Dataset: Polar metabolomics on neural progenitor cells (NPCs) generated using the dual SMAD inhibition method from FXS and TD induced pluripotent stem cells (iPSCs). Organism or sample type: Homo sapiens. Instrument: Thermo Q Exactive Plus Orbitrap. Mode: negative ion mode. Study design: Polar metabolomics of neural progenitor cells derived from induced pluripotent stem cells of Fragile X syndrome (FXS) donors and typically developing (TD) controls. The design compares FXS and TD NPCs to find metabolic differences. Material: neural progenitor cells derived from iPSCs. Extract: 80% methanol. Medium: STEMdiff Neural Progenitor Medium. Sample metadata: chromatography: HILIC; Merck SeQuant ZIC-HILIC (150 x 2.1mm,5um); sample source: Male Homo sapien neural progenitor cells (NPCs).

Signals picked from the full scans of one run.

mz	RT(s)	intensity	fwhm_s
311.169	403	3.1e5	67
76.987	403	2.8e5	8
317.112	403	2.6e5	12
354.083	403	2.5e5	12
190.035	403	2.1e5	45
279.164	403	2.1e5	64
132.029	403	2.0e5	30
220.083	403	1.9e5	6
126.055	403	1.8e5	17
220.101	403	1.8e5	18
154.025	403	1.6e5	7
176.093	403	1.4e5	8
179.093	403	1.4e5	11
195.051	403	1.3e5	28
82.048	403	1.3e5	7
148.070	403	1.3e5	20
142.997	404	6.3e5	18
440.147	404	2.6e5	12
189.003	404	1.9e5	63
94.037	404	1.9e5	55
187.108	404	1.8e5	10
405.104	405	5.8e5	12
391.155	405	3.3e5	12
586.180	405	1.6e5	10
151.060	406	5.4e5	13
325.184	406	5.1e5	67
254.015	406	3.6e5	43
232.924	406	3.2e5	47
399.097	406	3.2e5	11
367.118	406	2.0e5	24
112.987	406	1.7e5	30
421.079	406	1.6e5	13
300.025	406	1.5e5	14
333.012	406	1.3e5	10
218.022	407	2.4e5	14
336.899	407	2.4e5	47
163.039	407	2.1e5	10
157.086	407	1.9e5	70
372.094	407	1.8e5	11
427.086	407	1.4e5	14
259.130	409	1.7e5	14
242.041	410	5.2e5	17
308.013	411	1.6e5	20
215.057	411	1.5e5	13
127.014	411	1.4e5	10
122.966	414	1.7e5	21
173.956	416	2.3e5	45
122.032	416	1.4e5	24
197.057	416	1.3e5	14
162.959	417	2.9e5	27
259.005	417	2.2e5	10
360.087	417	2.0e5	10
142.050	417	1.7e5	48
80.010	417	1.4e5	10
186.041	419	1.6e5	10
100.984	420	4.1e5	91
154.946	421	5.6e5	67
348.087	421	4.1e5	10
135.044	423	3.5e5	143
147.030	423	3.3e5	17
217.084	423	2.1e5	17
179.093	423	1.4e5	29
167.045	423	1.3e5	13
164.038	424	2.9e5	21
222.098	424	2.1e5	9
131.043	424	1.9e5	23
149.071	424	1.6e5	23
135.970	424	1.5e5	27
209.067	424	1.4e5	24
360.011	425	1.9e5	16
368.109	426	3.6e5	10
206.103	426	1.5e5	9
361.007	427	7.5e5	17
113.023	429	5.9e5	17
334.992	429	4.6e5	16
139.014	429	2.0e5	17
212.074	429	2.0e5	85
122.023	429	1.9e5	57
243.062	429	1.8e5	13
438.985	429	1.4e5	17
327.057	429	4.8e5	13
290.088	429	4.5e5	13
322.083	430	9.0e5	10
283.030	430	8.1e5	15
366.109	430	7.1e5	10
117.019	430	7.0e5	13
239.003	430	6.7e5	15
241.084	430	4.6e5	10
232.084	430	4.4e5	10
143.035	430	3.8e5	24
217.073	430	3.6e5	23
227.105	430	3.4e5	10
315.094	430	3.4e5	10
244.084	430	3.3e5	10
192.077	430	3.1e5	20
257.116	430	2.9e5	10
264.100	430	2.8e5	7
106.043	430	2.7e5	19
153.016	430	2.7e5	14
279.053	430	2.4e5	7
383.114	430	2.3e5	11
216.052	430	2.3e5	19
174.041	430	2.3e5	19
146.046	430	2.2e5	14
251.105	430	2.1e5	19
119.035	430	2.0e5	20
207.052	430	2.0e5	11
245.115	430	2.0e5	48
182.963	430	1.9e5	81
107.060	430	1.9e5	17
273.111	430	1.9e5	7
215.057	430	1.8e5	16
215.068	430	1.8e5	16
231.088	430	1.8e5	11
181.051	430	1.8e5	11
239.068	430	1.8e5	13
121.003	430	1.8e5	21
190.081	430	1.8e5	20
197.057	430	1.8e5	20
192.088	430	1.7e5	24
112.003	430	1.6e5	17
83.032	430	1.6e5	7
296.127	430	1.6e5	16
254.105	430	1.6e5	13
250.085	430	1.5e5	9
233.068	430	1.5e5	7
228.052	430	1.4e5	4
170.071	430	1.4e5	9
85.039	430	1.4e5	14
195.067	430	1.4e5	11
245.079	430	1.4e5	16
253.121	430	1.3e5	19
224.057	430	1.3e5	7
163.050	430	1.3e5	7
238.007	430	1.6e5	14
316.097	431	3.7e5	9
316.981	431	3.4e5	17
90.970	431	2.2e5	37
171.102	431	2.0e5	100
124.039	433	2.1e5	20
94.037	433	1.9e5	16
72.008	433	1.9e5	14
122.054	433	1.8e5	21
238.084	433	1.5e5	16
117.020	434	4.4e5	11
74.992	434	2.3e5	37
214.109	434	1.6e5	17
199.098	434	1.5e5	37
194.939	434	1.4e5	13
131.060	434	1.3e5	27
154.025	434	1.3e5	10
107.049	437	3.9e5	101
267.025	437	2.1e5	7
188.082	437	1.8e5	31
136.014	437	1.5e5	6
101.034	437	1.3e5	26
257.819	437	1.3e5	4
211.001	439	1.1e6	11
258.982	439	2.4e5	10
98.965	440	7.2e5	6
270.946	440	6.1e5	7
272.944	440	5.9e5	7
260.980	440	2.2e5	13
164.835	440	1.7e5	9
192.988	440	1.6e5	6
254.882	440	3.9e5	8
303.002	441	4.5e5	8
170.832	441	3.5e5	11
199.804	441	2.8e5	14
84.019	441	2.7e5	9
172.829	441	2.2e5	6
168.835	441	2.2e5	10
189.003	441	1.7e5	10
332.859	441	1.5e5	9
279.053	441	1.4e5	7
325.095	443	8.8e5	7
262.996	443	6.8e5	6
252.884	443	3.6e5	9
169.833	443	3.3e5	27
163.024	443	2.9e5	13
167.836	443	2.5e5	20
324.098	443	2.4e5	7
218.033	443	1.6e5	10
103.002	443	1.4e5	9
305.045	443	3.2e5	11
293.027	443	2.3e5	6
360.087	443	1.4e5	10
239.003	444	7.4e5	7
260.998	444	6.9e5	6
83.012	444	2.2e5	19
370.140	444	1.8e5	10
174.012	444	1.7e5	17
143.070	444	1.4e5	9
371.136	445	7.1e5	9
211.931	446	4.1e5	18
372.141	446	3.9e5	8
212.928	446	2.8e5	18
238.007	446	2.1e5	9
343.004	446	2.0e5	9
221.049	446	1.6e5	10
